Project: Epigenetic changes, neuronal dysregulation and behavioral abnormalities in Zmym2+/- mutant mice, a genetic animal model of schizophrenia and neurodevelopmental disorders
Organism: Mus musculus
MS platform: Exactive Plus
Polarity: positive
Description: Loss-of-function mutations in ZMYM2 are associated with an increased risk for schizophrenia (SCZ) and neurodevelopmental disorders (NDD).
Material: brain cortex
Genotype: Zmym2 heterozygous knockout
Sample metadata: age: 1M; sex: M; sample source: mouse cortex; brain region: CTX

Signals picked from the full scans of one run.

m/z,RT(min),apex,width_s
424.778,9.12,3.1e5,3
808.548,9.13,3.0e5,2
447.347,9.13,1.8e5,7
256.264,9.13,1.3e5,3
531.408,9.13,1.7e5,2
434.276,9.13,1.5e5,3
610.541,9.14,4.7e5,5
617.513,9.14,1.3e5,3
600.520,9.14,6.6e5,5
862.624,9.14,5.9e5,4
818.568,9.14,5.8e5,4
833.084,9.14,2.9e5,4
820.547,9.14,2.5e5,3
772.525,9.15,3.4e5,4
820.583,9.15,2.7e5,3
807.509,9.15,2.1e5,5
655.470,9.15,2.1e5,4
359.316,9.15,2.0e5,6
649.559,9.15,1.9e5,3
605.476,9.15,1.7e5,3
402.358,9.15,9.8e4,3
818.605,9.15,1.5e5,3
575.561,9.15,1.3e5,3
371.327,9.15,1.3e5,4
288.282,9.15,1.2e5,3
848.557,9.16,6.1e5,7
805.582,9.16,2.6e5,2
614.551,9.16,2.5e5,2
812.062,9.16,2.0e5,3
810.094,9.16,1.7e5,1
730.619,9.16,1.6e5,2
874.490,9.16,1.6e5,2
850.561,9.16,1.5e5,3
883.606,9.16,1.5e5,3
656.474,9.16,1.5e5,3
880.507,9.16,1.4e5,3
779.569,9.16,1.2e5,3
422.327,9.16,1.1e5,4
439.415,9.16,1.0e5,2
812.524,9.16,6.8e5,6
